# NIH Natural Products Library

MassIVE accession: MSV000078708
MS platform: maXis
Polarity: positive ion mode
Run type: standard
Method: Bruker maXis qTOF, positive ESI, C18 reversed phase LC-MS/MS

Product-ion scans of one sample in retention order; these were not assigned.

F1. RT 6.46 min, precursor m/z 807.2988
(537.3948,100%) / (538.3951,89%) / (297.2336,46%) / (292.2280,33%) / (488.5151,32%)
(372.1516,28%) / (360.8698,27%) / (539.3828,27%) / (441.1535,26%) / (158.9523,26%)
(526.4390,26%) / (315.2276,25%) / (407.1595,24%) / (444.0384,23%)

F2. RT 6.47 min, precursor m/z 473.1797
(311.2788,100%) / (299.3132,94%) / (268.9625,87%) / (358.8423,87%) / (115.9633,85%)
(261.2368,79%) / (317.0075,74%) / (135.0744,72%) / (181.0580,72%) / (275.1999,72%)
(405.1740,72%) / (311.3104,66%) / (251.1174,64%) / (295.8113,64%)

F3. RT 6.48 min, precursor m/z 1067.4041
(553.3704,100%) / (555.3580,59%) / (554.3621,58%) / (538.3984,30%) / (226.9540,29%)
(537.4012,28%) / (128.9554,27%) / (720.3607,25%) / (313.1830,25%) / (539.3967,25%)
(107.9682,24%) / (447.9011,24%) / (406.2604,24%) / (553.4586,24%)

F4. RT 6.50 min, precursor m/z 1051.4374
(537.3946,100%) / (538.3975,32%) / (539.3947,13%)

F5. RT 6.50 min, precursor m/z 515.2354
(143.0170,100%) / (115.0207,41%) / (104.9987,18%) / (161.0290,14%) / (371.1547,13%)
(144.0163,13%) / (177.0582,12%) / (133.0336,12%) / (310.9950,11%) / (381.9101,10%)
(117.0311,9%) / (132.9710,9%) / (275.2334,9%) / (127.1449,9%)

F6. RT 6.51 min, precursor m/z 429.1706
(372.1622,100%) / (395.4265,100%) / (352.8211,76%) / (162.0134,74%) / (385.2467,72%)
(422.4822,67%) / (216.9864,65%) / (270.0739,61%) / (303.0614,59%) / (411.2830,57%)
(311.2893,56%) / (225.2306,52%) / (295.1926,52%) / (324.3248,52%)

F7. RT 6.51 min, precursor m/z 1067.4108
(553.3678,100%) / (555.3633,23%) / (554.3553,19%) / (556.3795,15%) / (314.1830,15%)
(537.4844,15%) / (824.8457,15%) / (555.4239,14%) / (554.3922,12%) / (559.5074,11%)
(720.3388,11%) / (545.1573,10%) / (554.4674,10%) / (580.7634,10%)

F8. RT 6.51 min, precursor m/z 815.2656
(537.3974,100%) / (538.3865,43%) / (205.9801,26%) / (440.1140,20%) / (316.3635,19%)
(344.1274,18%) / (724.0079,18%) / (216.9717,17%) / (465.1792,17%) / (276.0529,17%)
(438.7873,17%) / (636.2667,16%) / (200.9521,15%) / (679.2294,15%)

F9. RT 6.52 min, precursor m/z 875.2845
(537.3991,100%) / (538.3787,40%) / (135.0885,32%) / (438.1959,30%) / (319.9312,28%)
(121.0658,25%) / (223.0767,23%) / (535.8107,23%) / (183.1425,22%) / (580.1400,22%)
(341.3750,22%) / (359.2692,21%) / (487.2060,21%) / (424.8951,21%)

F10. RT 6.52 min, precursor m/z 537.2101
(386.1681,100%) / (369.2071,69%) / (236.9724,57%) / (369.1556,56%) / (388.8958,56%)
(134.0264,54%) / (431.6578,54%) / (336.0562,52%) / (294.8471,51%) / (150.0304,50%)
(204.0479,50%) / (237.9967,49%) / (364.9840,49%) / (508.1122,49%)

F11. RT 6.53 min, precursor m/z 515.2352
(143.0168,100%) / (115.0216,59%) / (105.0001,24%) / (133.0316,19%) / (117.0162,18%)
(142.8370,16%) / (259.1155,15%) / (148.0671,15%) / (145.0179,15%) / (116.0427,14%)
(352.7909,14%) / (464.2135,14%) / (138.8172,13%) / (371.1705,13%)

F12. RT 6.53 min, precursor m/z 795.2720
(537.3926,100%) / (538.4034,77%) / (445.1678,62%) / (389.8620,55%) / (172.0412,54%)
(147.0035,46%) / (544.7944,46%) / (457.8376,45%) / (495.2117,45%) / (540.3976,44%)
(372.1750,43%) / (446.9668,43%) / (537.2118,43%) / (386.1846,41%)

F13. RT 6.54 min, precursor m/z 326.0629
(256.0951,100%) / (240.0704,97%) / (227.0885,77%) / (168.0830,64%) / (125.1531,63%)
(159.9426,63%) / (220.9739,59%) / (228.1020,58%) / (181.0852,55%) / (254.0891,54%)
(179.2310,51%) / (167.0758,49%) / (231.0870,49%) / (269.1064,49%)

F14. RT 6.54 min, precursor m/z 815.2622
(537.3918,100%) / (538.3994,69%) / (371.1583,39%) / (216.9217,35%) / (390.7112,35%)
(355.9418,34%) / (539.4112,31%) / (541.7189,29%) / (610.8022,26%) / (156.9414,25%)
(630.3860,24%) / (539.4514,24%) / (811.5182,24%) / (457.9015,22%)

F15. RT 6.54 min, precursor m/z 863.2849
(537.3961,100%) / (349.1796,94%) / (538.3877,48%) / (326.9968,36%) / (347.2577,35%)
(245.1017,34%) / (107.0458,34%) / (704.2069,32%) / (294.2050,31%) / (107.9683,30%)
(349.2157,28%) / (349.2739,28%) / (466.1752,27%) / (216.9217,27%)

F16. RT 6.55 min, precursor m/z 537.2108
(367.4365,100%) / (385.1891,91%) / (145.9675,88%) / (458.3654,88%) / (533.2882,85%)
(263.9303,81%) / (429.6996,80%) / (369.2046,78%) / (198.0538,76%) / (389.9677,75%)
(280.7047,73%) / (407.1796,71%) / (456.9348,71%) / (323.6866,70%)

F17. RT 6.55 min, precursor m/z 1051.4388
(537.3933,100%) / (538.3961,31%) / (539.3931,11%)

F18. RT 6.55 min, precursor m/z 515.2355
(143.0164,100%) / (115.0212,45%) / (144.0200,17%) / (161.0285,16%) / (105.0006,15%)
(131.0157,11%) / (402.2668,10%) / (309.2000,10%) / (146.0108,9%) / (342.2591,9%)
(329.2136,9%) / (371.0314,9%) / (133.0307,8%) / (371.1754,8%)

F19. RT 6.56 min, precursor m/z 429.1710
(289.1063,100%) / (233.1498,92%) / (390.6952,87%) / (228.0712,83%) / (311.2964,79%)
(140.9285,77%) / (368.9947,77%) / (216.9919,75%) / (357.0613,75%) / (229.9808,70%)
(175.1194,66%) / (301.1340,60%) / (371.1595,58%) / (424.8000,57%)

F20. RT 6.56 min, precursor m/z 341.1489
(256.0889,100%) / (229.0792,95%) / (216.9816,91%) / (300.1611,89%) / (230.0807,76%)
(217.0015,64%) / (172.0488,63%) / (186.0545,56%) / (219.2051,56%) / (327.1656,56%)
(243.0835,55%) / (244.0954,55%) / (292.8953,52%) / (97.0091,48%)

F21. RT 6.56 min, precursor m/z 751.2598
(709.3638,100%) / (135.0004,96%) / (409.1458,96%) / (395.1923,94%) / (569.3239,88%)
(730.7593,86%) / (128.9554,82%) / (353.8044,82%) / (537.3974,82%) / (274.3323,80%)
(391.2382,80%) / (507.2865,80%) / (319.2119,78%) / (571.2949,78%)

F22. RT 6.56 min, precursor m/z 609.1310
(538.3937,100%) / (539.4060,94%) / (310.2919,61%) / (606.3851,58%) / (480.2845,56%)
(144.9330,54%) / (445.2009,54%) / (371.1924,53%) / (535.3723,53%) / (470.3179,50%)
(349.1701,49%) / (395.3787,49%) / (589.4617,49%) / (385.2662,44%)

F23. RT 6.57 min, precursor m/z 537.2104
(101.9476,100%) / (516.0203,97%) / (390.2940,83%) / (305.0738,78%) / (209.0936,75%)
(369.2071,73%) / (136.0082,70%) / (425.0914,70%) / (500.5403,68%) / (443.3426,67%)
(351.1776,64%) / (361.6984,64%) / (395.1730,64%) / (243.7542,62%)

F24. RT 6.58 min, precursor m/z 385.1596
(135.0490,100%) / (108.0199,82%) / (295.2024,79%) / (353.1496,70%) / (233.0667,69%)
(303.9277,69%) / (115.0585,68%) / (107.0890,65%) / (309.1995,65%) / (129.0549,63%)
(382.3219,61%) / (164.9140,53%) / (209.0015,53%) / (317.2167,53%)

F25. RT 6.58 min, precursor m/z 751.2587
(537.3976,100%) / (709.3533,94%) / (234.0654,84%) / (579.3196,74%) / (669.7847,64%)
(713.9100,62%) / (598.3572,61%) / (239.0786,58%) / (420.8549,58%) / (134.0954,55%)
(232.0924,55%) / (235.0917,55%) / (563.1469,55%) / (570.3440,55%)

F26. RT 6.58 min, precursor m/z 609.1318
(538.4017,100%) / (605.4277,91%) / (607.3860,87%) / (265.1961,73%) / (566.7563,69%)
(245.0112,68%) / (369.2050,68%) / (358.1528,61%) / (226.9562,60%) / (308.2244,60%)
(202.0879,59%) / (552.3830,56%) / (285.0093,55%) / (539.4073,53%)

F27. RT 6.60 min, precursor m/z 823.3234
(537.3918,100%) / (538.3962,36%) / (309.1129,11%) / (488.2563,9%) / (413.1820,9%)
(737.5333,9%) / (820.9173,9%) / (501.4452,8%) / (371.1572,8%) / (362.9121,8%)
(537.5374,8%) / (687.2666,8%) / (305.1575,8%) / (307.9208,8%)

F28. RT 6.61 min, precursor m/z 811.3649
(537.3936,100%) / (538.4008,22%) / (123.9448,19%) / (226.9547,17%) / (300.8478,16%)
(224.1003,16%) / (539.3900,16%) / (107.9683,16%) / (264.8075,15%) / (809.8069,15%)
(295.1788,15%) / (297.2317,14%) / (415.8604,14%) / (334.0344,14%)

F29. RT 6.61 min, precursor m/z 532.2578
(143.0174,100%) / (129.9837,56%) / (128.9533,54%) / (105.0007,50%) / (251.1208,50%)
(343.2712,49%) / (404.1931,49%) / (234.9906,48%) / (105.0149,42%) / (254.8054,42%)
(385.1762,39%) / (243.1396,38%) / (247.2408,38%) / (245.0644,37%)

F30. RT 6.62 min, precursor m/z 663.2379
(481.2505,100%) / (132.9892,61%) / (320.0768,58%) / (555.3481,55%) / (112.0512,53%)
(597.6371,49%) / (334.0996,48%) / (200.8676,47%) / (571.5806,45%) / (445.2641,44%)
(142.0626,42%) / (371.1619,42%) / (162.9316,41%) / (242.9533,40%)

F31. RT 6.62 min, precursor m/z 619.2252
(240.9585,100%) / (242.9531,67%) / (577.3392,64%) / (180.9403,46%) / (537.3904,45%)
(216.9773,39%) / (375.2105,39%) / (411.1747,34%) / (230.9962,32%) / (368.1466,32%)
(579.3233,31%) / (550.0655,29%) / (106.8523,28%) / (107.9663,27%)

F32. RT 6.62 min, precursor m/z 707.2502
(343.1013,100%) / (222.1470,83%) / (615.3899,83%) / (361.2293,79%) / (155.0695,75%)
(538.3784,72%) / (193.9191,70%) / (180.0953,68%) / (235.1345,68%) / (166.9779,66%)
(134.9958,64%) / (403.8252,64%) / (667.2788,64%) / (128.9532,62%)

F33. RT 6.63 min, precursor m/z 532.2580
(143.0169,100%) / (499.3657,49%) / (120.0211,47%) / (237.9936,45%) / (115.0266,42%)
(226.0829,40%) / (145.0121,38%) / (219.1787,38%) / (529.3568,36%) / (461.2891,36%)
(144.9690,34%) / (258.0497,34%) / (112.1310,32%) / (296.2978,32%)

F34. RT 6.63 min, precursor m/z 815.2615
(537.3881,100%) / (539.3896,60%) / (538.3895,54%) / (539.4242,23%) / (751.5110,21%)
(297.2407,20%) / (388.8486,17%) / (649.6545,17%) / (685.7591,16%) / (256.9000,16%)
(540.3946,16%) / (308.8958,14%) / (546.1980,14%) / (301.0720,14%)

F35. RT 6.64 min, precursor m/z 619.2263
(240.9605,100%) / (577.3320,56%) / (222.9517,53%) / (579.3277,48%) / (386.1845,43%)
(240.9318,40%) / (106.9491,39%) / (221.8624,37%) / (537.3881,37%) / (241.9580,36%)
(211.0032,35%) / (242.9545,35%) / (154.1168,33%) / (590.0566,33%)

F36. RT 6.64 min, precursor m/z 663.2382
(149.9743,100%) / (227.1196,98%) / (252.8900,91%) / (371.1620,91%) / (230.9327,87%)
(240.9596,87%) / (537.4100,87%) / (152.9700,85%) / (195.9533,85%) / (233.9035,83%)
(283.7610,83%) / (375.2067,81%) / (628.9176,78%) / (509.0681,76%)

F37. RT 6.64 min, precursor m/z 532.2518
(385.1604,100%) / (104.9823,78%) / (201.0934,76%) / (227.1766,76%) / (105.0006,73%)
(143.0157,73%) / (216.9832,71%) / (115.0219,68%) / (425.0096,68%) / (463.2491,68%)
(116.0277,65%) / (173.0791,63%) / (317.1389,63%) / (128.9487,62%)

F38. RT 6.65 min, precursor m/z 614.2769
(409.1414,100%) / (180.9537,84%) / (216.9862,75%) / (298.1439,70%) / (292.0990,67%)
(552.2711,65%) / (577.8503,62%) / (612.3180,62%) / (250.9599,60%) / (234.9820,59%)
(259.1443,59%) / (168.9098,57%) / (273.2161,57%) / (465.2173,57%)

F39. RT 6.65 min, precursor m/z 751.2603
(709.3688,100%) / (350.1156,72%) / (374.8637,65%) / (539.3866,64%) / (176.0690,61%)
(383.1203,61%) / (385.1761,57%) / (538.4210,56%) / (242.9564,55%) / (711.3702,55%)
(679.4414,52%) / (226.9546,51%) / (409.1904,51%) / (291.1270,49%)

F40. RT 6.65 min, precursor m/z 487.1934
(485.2657,100%) / (357.1782,89%) / (469.2398,82%) / (437.1915,59%) / (185.9216,48%)
(432.1913,43%) / (482.1579,32%)

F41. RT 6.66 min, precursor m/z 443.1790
(278.9936,100%) / (372.1635,89%) / (214.8483,85%) / (411.8923,75%) / (436.4719,70%)
(353.2284,62%) / (341.8234,60%) / (109.1024,59%) / (329.0802,57%) / (400.1263,57%)
(441.3545,45%) / (387.1629,42%) / (250.0244,36%) / (359.4348,15%)

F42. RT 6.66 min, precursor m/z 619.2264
(537.3921,100%) / (242.9544,77%) / (240.9584,63%) / (312.3689,52%) / (577.3267,47%)
(276.0618,43%) / (373.0090,42%) / (168.9352,41%) / (222.9501,40%) / (488.7536,40%)
(105.0007,39%) / (152.9554,39%) / (220.9944,38%) / (309.3196,38%)

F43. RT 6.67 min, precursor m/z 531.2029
(143.0206,100%) / (224.9564,60%) / (127.0327,58%) / (507.0275,57%) / (349.1872,56%)
(119.0095,54%) / (318.1999,52%) / (145.0959,48%) / (271.2297,48%) / (386.1732,48%)
(395.0273,48%) / (163.0741,46%) / (352.7950,46%) / (234.9944,44%)

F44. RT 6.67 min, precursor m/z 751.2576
(709.3740,100%) / (207.1644,80%) / (234.0617,71%) / (414.7818,68%) / (408.9091,66%)
(710.4111,66%) / (200.9581,65%) / (401.8405,65%) / (684.4524,65%) / (298.9076,63%)
(386.1340,63%) / (454.0896,63%) / (181.1628,62%) / (712.3486,62%)

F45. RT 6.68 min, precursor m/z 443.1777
(237.9110,100%) / (295.0114,88%) / (146.9481,77%) / (264.9276,77%) / (404.1498,71%)
(401.1545,66%) / (368.1662,59%) / (413.8703,57%) / (397.2059,52%) / (189.1077,48%)
(318.1147,48%) / (131.1276,46%) / (199.1733,41%) / (437.6582,36%)

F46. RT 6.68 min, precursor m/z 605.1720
(538.4006,100%) / (537.3888,75%) / (603.3538,63%) / (601.7807,57%) / (448.9091,45%)
(281.0054,43%) / (492.2491,40%) / (128.9545,38%) / (376.8474,37%) / (260.7940,31%)
(265.9522,30%) / (555.3489,29%) / (273.0848,28%) / (110.0651,26%)

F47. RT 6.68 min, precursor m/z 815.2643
(537.3898,100%) / (538.3797,50%) / (538.3864,44%) / (320.8646,22%) / (385.1843,20%)
(538.1537,19%) / (297.2296,18%) / (462.2691,18%) / (813.4930,18%) / (133.0674,18%)
(305.2446,17%) / (636.3973,17%) / (750.5193,16%) / (323.7767,16%)

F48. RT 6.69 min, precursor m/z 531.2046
(143.0150,100%) / (235.0003,87%) / (162.9748,63%) / (403.1864,63%) / (105.0047,60%)
(110.9773,60%) / (524.2363,60%) / (445.3315,58%) / (497.0292,58%) / (527.3624,54%)
(317.7950,53%) / (411.0929,53%) / (302.1021,52%) / (144.9588,51%)

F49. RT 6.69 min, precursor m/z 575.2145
(240.9600,100%) / (168.9357,65%) / (135.0028,43%) / (371.1544,42%) / (240.9936,42%)
(411.1369,41%) / (318.0079,40%) / (135.0907,37%) / (186.9053,35%) / (473.4441,34%)
(479.1995,33%) / (152.9356,32%) / (345.4058,32%) / (393.2101,31%)

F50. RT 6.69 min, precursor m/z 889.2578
(537.3902,100%) / (371.1631,51%) / (538.3918,49%) / (376.3112,21%) / (330.8300,21%)
(417.2211,18%) / (372.1806,16%) / (502.8544,16%) / (312.6677,15%) / (539.3671,15%)
(343.6732,15%) / (375.3109,14%) / (539.4010,14%) / (375.2569,14%)

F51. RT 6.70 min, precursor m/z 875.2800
(537.3963,100%) / (361.1761,54%) / (538.3927,53%) / (362.1777,32%) / (189.1267,23%)
(363.1930,21%) / (539.3950,17%) / (356.2948,16%) / (158.9675,16%) / (235.1254,15%)
(133.0696,14%) / (353.0414,14%) / (265.9747,14%) / (226.7478,14%)

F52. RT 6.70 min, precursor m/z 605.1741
(537.3895,100%) / (349.6801,60%) / (515.5144,38%) / (538.3839,36%) / (557.9780,35%)
(198.9261,29%) / (264.9338,29%) / (538.4263,29%) / (349.1741,27%) / (520.3201,27%)
(537.1979,27%) / (539.3896,26%) / (461.2893,26%) / (285.8939,25%)

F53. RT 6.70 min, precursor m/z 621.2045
(619.4403,100%) / (240.9605,49%) / (242.9557,48%) / (409.1416,30%) / (578.3541,29%)
(537.3964,29%) / (155.0175,27%) / (255.2440,24%) / (170.9413,22%) / (175.1433,22%)
(411.1458,22%) / (579.3313,21%) / (186.9709,20%) / (411.1370,20%)

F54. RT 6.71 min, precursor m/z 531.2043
(143.0178,100%) / (349.1890,77%) / (499.2008,68%) / (312.2944,66%) / (205.0582,61%)
(521.3143,59%) / (104.9985,57%) / (115.0222,57%) / (305.0598,57%) / (456.7986,57%)
(522.7740,57%) / (282.1069,54%) / (440.2928,53%) / (445.8478,51%)

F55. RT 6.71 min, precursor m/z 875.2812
(537.3959,100%) / (362.1729,25%) / (361.1724,23%) / (538.3945,19%) / (371.1674,15%)
(107.0231,12%) / (572.0515,12%) / (539.3961,12%) / (227.9600,11%) / (189.1229,10%)
(350.2680,10%) / (357.1403,10%) / (365.1251,10%) / (462.9612,10%)

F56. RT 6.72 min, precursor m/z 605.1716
(538.3950,100%) / (537.3927,70%) / (264.2666,40%) / (369.2011,35%) / (540.3804,33%)
(377.1751,32%) / (570.8383,29%) / (503.6620,25%) / (310.3104,24%) / (356.8244,24%)
(385.1773,24%) / (392.9723,22%) / (563.4443,21%) / (226.9580,20%)

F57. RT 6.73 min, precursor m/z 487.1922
(456.8708,100%) / (162.8781,82%) / (115.0414,65%) / (142.8987,55%) / (328.8561,55%)
(168.8372,53%) / (382.8823,52%) / (218.1367,50%) / (417.9689,47%) / (212.8544,45%)
(248.2022,45%) / (482.4503,45%) / (103.9528,44%) / (305.1571,44%)

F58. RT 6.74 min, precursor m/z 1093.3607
(579.3260,100%) / (577.3284,87%) / (240.9632,47%) / (580.3389,28%) / (409.1478,27%)
(242.9508,25%) / (581.3234,25%) / (410.1447,24%) / (581.3715,24%) / (346.8050,22%)
(307.6899,21%) / (379.9205,21%) / (355.9939,20%) / (385.1678,20%)

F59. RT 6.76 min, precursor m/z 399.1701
(214.8628,100%) / (159.1180,98%) / (207.9009,96%) / (151.1416,92%) / (184.8878,88%)
(283.2550,84%) / (399.1711,78%) / (156.0922,72%) / (312.2980,60%) / (175.8920,40%)
(293.3451,38%) / (203.7607,34%) / (271.3080,14%) / (387.6954,10%)

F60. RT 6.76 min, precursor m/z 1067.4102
(553.3694,100%) / (554.3746,54%) / (537.3932,25%) / (105.0842,23%) / (555.3583,23%)
(275.9070,18%) / (174.0517,16%) / (490.9685,16%) / (226.9575,14%) / (551.4295,14%)
(442.0277,14%) / (538.4041,14%) / (149.0276,13%) / (322.9315,13%)

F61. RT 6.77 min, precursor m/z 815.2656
(537.3903,100%) / (538.4035,52%) / (225.0963,33%) / (303.1995,30%) / (539.3995,30%)
(300.1195,27%) / (301.0650,27%) / (342.2244,26%) / (349.9329,25%) / (451.8777,25%)
(297.1239,24%) / (574.0956,24%) / (306.1071,23%) / (184.8898,22%)

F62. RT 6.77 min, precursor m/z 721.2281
(226.9455,100%) / (404.2011,94%) / (380.9843,90%) / (655.2361,90%) / (371.1656,85%)
(195.9225,79%) / (229.0009,77%) / (158.9649,75%) / (219.8568,73%) / (491.1582,71%)
(535.8422,71%) / (538.3975,71%) / (666.5693,71%) / (385.2422,69%)

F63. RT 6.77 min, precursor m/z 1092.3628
(577.3345,100%) / (579.3318,73%) / (240.9607,44%) / (578.3345,42%) / (580.3333,24%)
(371.1618,19%) / (234.0613,18%) / (238.9093,18%) / (242.9656,18%) / (411.1291,17%)
(577.2568,17%) / (576.8074,16%) / (323.9123,16%) / (575.4745,16%)

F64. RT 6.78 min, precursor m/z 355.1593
(311.6689,100%) / (147.1144,91%) / (256.1000,89%) / (105.0659,59%) / (305.0809,50%)
(334.0815,39%)

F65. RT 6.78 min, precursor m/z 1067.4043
(553.3726,100%) / (554.3720,51%) / (537.3950,49%) / (555.3815,40%) / (538.4041,19%)
(395.6838,18%) / (435.0551,16%) / (551.4268,16%) / (583.1202,16%) / (155.8636,16%)
(321.0033,16%) / (343.2010,15%) / (439.1329,15%) / (470.8147,15%)

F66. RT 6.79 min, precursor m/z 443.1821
(277.0555,100%) / (385.2034,87%) / (314.1898,73%) / (341.2753,73%) / (427.3268,60%)
(249.0623,58%) / (336.1838,54%) / (209.0160,46%) / (258.2448,44%) / (307.8997,44%)
(135.0051,33%) / (121.0591,21%) / (112.8691,10%)

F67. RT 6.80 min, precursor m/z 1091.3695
(577.3347,100%) / (578.3331,68%) / (579.3280,66%) / (580.3141,45%) / (409.1501,38%)
(411.1595,37%) / (240.9608,32%) / (242.9451,32%) / (580.3446,25%) / (282.9502,24%)
(222.9517,23%) / (377.0401,23%) / (683.3170,23%) / (297.9068,21%)

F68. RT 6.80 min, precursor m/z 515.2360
(143.0168,100%) / (115.0210,44%) / (105.0003,42%) / (133.0322,35%) / (144.0188,34%)
(161.0282,21%) / (114.8644,13%) / (142.9204,11%) / (180.9458,9%) / (134.0311,9%)
(145.0166,9%) / (189.0967,8%) / (101.0155,8%) / (163.0079,8%)

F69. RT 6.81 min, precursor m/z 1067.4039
(553.3685,100%) / (554.3679,45%) / (537.4026,32%) / (551.4088,30%) / (555.3803,26%)
(556.3666,23%) / (552.4418,19%) / (471.1476,19%) / (553.4274,18%) / (403.2459,18%)
(315.9175,17%) / (530.3331,17%) / (477.2977,16%) / (480.1936,16%)

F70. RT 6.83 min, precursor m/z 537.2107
(369.2041,100%) / (216.9879,45%) / (511.4504,41%) / (314.8001,41%) / (424.4596,41%)
(142.0008,36%) / (432.4683,36%) / (381.0698,35%) / (531.0292,34%) / (503.0503,33%)
(316.9614,32%) / (436.0766,32%) / (488.3524,32%) / (437.1579,31%)

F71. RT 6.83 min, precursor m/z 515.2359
(143.0158,100%) / (115.0222,34%) / (161.0277,16%) / (144.0178,15%) / (145.0100,15%)
(179.0470,11%) / (133.0322,11%) / (116.0345,8%) / (444.3908,8%) / (273.1797,8%)
(117.0223,7%) / (145.1247,7%) / (163.0229,7%) / (200.9267,7%)

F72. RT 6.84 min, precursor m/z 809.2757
(297.2577,100%) / (537.3965,100%) / (538.3994,84%) / (158.9942,78%) / (260.0516,72%)
(403.1854,67%) / (294.9562,66%) / (621.5518,66%) / (175.0378,64%) / (184.8916,64%)
(314.8425,63%) / (226.9474,55%) / (385.1679,55%) / (677.0462,55%)

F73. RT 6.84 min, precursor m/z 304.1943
(212.2364,100%) / (173.1156,35%) / (290.9400,10%)

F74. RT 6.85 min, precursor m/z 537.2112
(369.2056,100%) / (311.0434,96%) / (216.9827,81%) / (385.1647,80%) / (253.0258,73%)
(309.1159,72%) / (422.5017,70%) / (184.8997,68%) / (369.2354,65%) / (428.8582,65%)
(282.2840,64%) / (162.9466,62%) / (445.0999,61%) / (289.7465,59%)

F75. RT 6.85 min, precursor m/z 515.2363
(143.0161,100%) / (115.0212,38%) / (144.0200,16%) / (161.0258,15%) / (104.9998,14%)
(145.0102,14%) / (133.0311,13%) / (323.0422,8%) / (238.1069,7%) / (162.0253,7%)
(163.0280,7%) / (116.0232,7%) / (139.8225,7%) / (135.0234,6%)

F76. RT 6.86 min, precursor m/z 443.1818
(156.9960,100%) / (203.9879,100%) / (399.0556,100%) / (182.0797,97%) / (409.7980,97%)
(178.1138,87%) / (234.2104,79%) / (246.0620,76%) / (184.0698,58%) / (223.9361,45%)
(412.0695,45%) / (379.9592,37%) / (440.4847,34%)

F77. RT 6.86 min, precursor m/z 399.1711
(179.0949,100%) / (156.0946,91%) / (235.2991,91%) / (135.0049,83%) / (327.2807,71%)
(164.1251,67%) / (382.4150,67%) / (284.1563,62%) / (158.9572,59%) / (397.3478,48%)
(258.9390,41%) / (396.2021,38%) / (369.1742,33%)

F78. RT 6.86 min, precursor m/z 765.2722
(538.4072,100%) / (107.8916,87%) / (250.1693,87%) / (385.1756,73%) / (391.9075,73%)
(226.9543,71%) / (243.9405,70%) / (405.8391,68%) / (692.7182,64%) / (273.1862,62%)
(372.9082,62%) / (667.6689,62%) / (184.8834,61%) / (365.2003,59%)

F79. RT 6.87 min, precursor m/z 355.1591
(127.0571,100%) / (107.0869,98%) / (109.0462,93%) / (299.0549,89%) / (129.0751,82%)
(241.0396,80%) / (296.2941,76%) / (285.1805,71%) / (97.9799,62%) / (320.7248,51%)
(270.7540,11%)

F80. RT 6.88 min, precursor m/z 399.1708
(161.1329,100%) / (263.1616,68%) / (200.1434,61%) / (245.8501,56%) / (296.2911,56%)
(310.1425,56%) / (283.2516,54%) / (213.1684,51%) / (310.3142,51%) / (397.1858,44%)
(133.0994,24%)

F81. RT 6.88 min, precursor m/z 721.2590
(645.7091,100%) / (317.2063,95%) / (525.2916,93%) / (371.1506,84%) / (268.8355,82%)
(537.4038,79%) / (265.0991,77%) / (633.3378,77%) / (164.9244,70%) / (603.1139,70%)
(656.2918,70%) / (541.1817,68%) / (197.9812,66%) / (714.5010,64%)

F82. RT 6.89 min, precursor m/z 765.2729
(537.3979,100%) / (249.1692,40%) / (538.3958,34%) / (168.0290,31%) / (365.1894,31%)
(371.9870,31%) / (596.7717,31%) / (249.1472,27%) / (604.9830,26%) / (683.3537,26%)
(251.1759,26%) / (539.3983,26%) / (184.8972,23%) / (227.0986,21%)

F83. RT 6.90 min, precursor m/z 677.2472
(537.3905,100%) / (482.2794,30%) / (193.1138,29%) / (222.9728,27%) / (672.4723,26%)
(202.9635,25%) / (675.4647,25%) / (331.9862,24%) / (534.2043,23%) / (481.2892,23%)
(540.3942,23%) / (568.3030,23%) / (456.1495,22%) / (271.1675,21%)

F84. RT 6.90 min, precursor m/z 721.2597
(537.3981,100%) / (164.9245,96%) / (226.9519,93%) / (529.3943,89%) / (539.4150,88%)
(551.2760,84%) / (308.3648,81%) / (538.1539,77%) / (219.8573,75%) / (642.7495,74%)
(451.8236,65%) / (189.9407,63%) / (497.0742,63%) / (539.3781,61%)

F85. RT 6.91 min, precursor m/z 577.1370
(575.4198,100%) / (242.9530,51%) / (143.8881,48%) / (413.1298,48%) / (280.2586,44%)
(168.9423,42%) / (465.2308,41%) / (312.2564,39%) / (471.3250,39%) / (228.1408,38%)
(481.7216,38%) / (557.4287,38%) / (227.1619,37%) / (575.3778,37%)

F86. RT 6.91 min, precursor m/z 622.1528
(537.3837,100%) / (242.9591,95%) / (240.9593,89%) / (226.9519,58%) / (577.3440,46%)
(619.4152,40%) / (186.9436,38%) / (579.3392,37%) / (241.9845,36%) / (620.4156,36%)
(182.9298,31%) / (217.9579,31%) / (235.0128,31%) / (619.4274,31%)

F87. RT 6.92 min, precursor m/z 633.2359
(563.3746,100%) / (155.0673,62%) / (240.8703,58%) / (541.4323,55%) / (631.4840,54%)
(262.0427,52%) / (125.0597,51%) / (429.2757,51%) / (447.2746,50%) / (331.1056,49%)
(447.2325,46%) / (565.6397,46%) / (449.2466,45%) / (531.6255,44%)

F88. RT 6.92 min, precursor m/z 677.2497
(538.3983,100%) / (537.4031,77%) / (481.2892,58%) / (428.4884,54%) / (260.7716,49%)
(455.9450,45%) / (604.6894,44%) / (539.3950,42%) / (565.8338,42%) / (268.8554,41%)
(374.4481,41%) / (643.3249,41%) / (241.1361,40%) / (296.2263,40%)

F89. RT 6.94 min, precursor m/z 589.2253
(188.0990,100%) / (393.1976,97%) / (264.2216,85%) / (468.0464,81%) / (252.8774,79%)
(401.3376,77%) / (259.1220,76%) / (179.1831,71%) / (393.2884,68%) / (261.1346,65%)
(545.3660,65%) / (404.6978,63%) / (272.2334,61%) / (519.3309,61%)

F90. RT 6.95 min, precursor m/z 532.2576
(143.0146,100%) / (116.0277,66%) / (144.0145,60%) / (106.9923,52%) / (115.0175,51%)
(145.0146,47%) / (187.0904,46%) / (219.1229,46%) / (463.3048,46%) / (159.0780,45%)
(387.3314,42%) / (403.1858,41%) / (214.1139,40%) / (260.1642,38%)

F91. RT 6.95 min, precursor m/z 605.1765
(537.3992,100%) / (538.3985,26%) / (348.1670,17%) / (539.3925,17%) / (534.3187,16%)
(147.0807,15%) / (483.7807,15%) / (600.9700,14%) / (197.8860,13%) / (485.1957,13%)
(545.3474,13%) / (279.1964,11%) / (601.8681,11%) / (262.8130,11%)
